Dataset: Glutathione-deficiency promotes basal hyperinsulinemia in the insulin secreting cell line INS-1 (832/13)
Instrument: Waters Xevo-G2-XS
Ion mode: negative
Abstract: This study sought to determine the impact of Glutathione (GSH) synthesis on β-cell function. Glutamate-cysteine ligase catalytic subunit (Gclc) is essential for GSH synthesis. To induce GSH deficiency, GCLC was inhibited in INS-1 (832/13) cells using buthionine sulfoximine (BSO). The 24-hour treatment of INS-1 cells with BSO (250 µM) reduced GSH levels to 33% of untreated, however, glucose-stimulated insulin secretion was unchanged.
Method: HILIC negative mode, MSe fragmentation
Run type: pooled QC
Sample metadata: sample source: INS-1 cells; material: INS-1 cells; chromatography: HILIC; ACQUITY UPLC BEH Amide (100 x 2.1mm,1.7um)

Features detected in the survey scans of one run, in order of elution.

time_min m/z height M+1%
4.23 260.076 6.6e3 -
4.23 238.176 5.5e3 -
4.23 235.074 5.0e3 -
4.23 290.155 2.7e3 -
4.23 357.243 2.6e3 -
4.23 315.179 2.5e3 -
4.25 295.106 1.7e4 -
4.25 359.150 8.3e3 -
4.25 329.156 7.8e3 -
4.25 153.068 7.7e3 -
4.25 189.067 5.8e3 -
4.25 181.025 3.4e3 -
4.25 210.057 3.0e3 -
4.25 176.844 2.9e3 -
4.26 130.843 3.9e4 -
4.26 136.106 3.4e4 -
4.26 199.038 2.6e4 -
4.26 343.172 2.2e4 29
4.26 414.246 1.9e4 36
4.26 272.099 1.9e4 24
4.26 135.103 1.1e4 -
4.26 258.082 6.9e3 -
4.26 288.077 6.7e3 -
4.26 172.957 6.2e3 -
4.26 154.947 4.7e3 -
4.26 338.080 4.7e3 -
4.28 333.122 3.5e4 -
4.28 281.106 2.4e4 -
4.28 198.074 1.7e4 -
4.28 204.017 1.6e4 -
4.28 206.017 7.6e3 -
4.30 552.150 6.3e4 -
4.30 481.076 4.3e4 -
4.30 305.157 2.6e4 -
4.30 664.143 2.4e4 -
4.30 397.114 1.2e4 -
4.30 383.099 9.6e3 -
4.30 370.076 2.5e3 -
4.32 495.091 5.2e4 -
4.32 593.069 3.1e4 -
4.32 579.052 2.3e4 -
4.32 312.024 1.6e4 -
4.32 395.987 1.5e4 -
4.32 493.963 1.5e4 -
4.32 497.088 1.2e4 -
4.32 691.046 9.0e3 -
4.32 677.031 8.4e3 -
4.32 743.868 7.3e3 -
4.32 397.984 4.9e3 -
4.32 506.019 3.7e3 -
4.32 408.040 3.7e3 -
4.33 316.080 6.4e4 -
4.33 410.002 6.1e4 12
4.33 507.979 5.2e4 12
4.33 326.041 3.6e4 -
4.33 605.955 2.3e4 -
4.33 703.936 1.9e4 18
4.33 302.065 1.8e4 -
4.33 217.004 1.1e4 -
4.33 414.057 1.1e4 -
4.33 939.825 8.9e3 -
4.33 591.944 8.8e3 -
4.33 607.956 8.6e3 -
4.33 689.918 7.8e3 -
4.33 953.843 7.6e3 -
4.33 841.851 6.9e3 -
4.33 757.887 6.8e3 -
4.33 328.040 6.2e3 -
4.33 855.866 6.0e3 -
4.33 495.964 5.9e3 -
4.33 1037.805 5.6e3 -
4.33 955.839 5.3e3 -
4.33 318.079 4.9e3 -
4.33 262.048 4.9e3 -
4.33 146.081 4.6e3 -
4.33 88.039 4.5e3 -
4.33 759.882 4.2e3 -
4.33 691.919 4.0e3 -
4.33 644.766 3.2e3 -
4.35 619.971 3.2e4 18
4.35 717.950 2.1e4 17
4.35 658.779 1.1e4 -
4.35 512.033 9.2e3 -
4.35 938.702 6.8e3 -
4.35 801.916 6.5e3 -
4.35 660.778 6.2e3 -
4.35 322.954 5.4e3 -
4.35 420.931 4.6e3 -
4.35 132.945 4.2e3 -
4.35 480.940 4.1e3 -
4.35 742.740 4.1e3 -
4.35 899.887 3.4e3 -
4.35 760.750 3.3e3 -
4.35 382.961 3.1e3 -
4.35 492.867 3.0e3 -
4.37 672.796 4.0e4 11
4.37 854.735 2.9e4 17
4.37 756.759 1.6e4 -
4.37 758.757 9.4e3 -
4.37 494.960 9.2e3 -
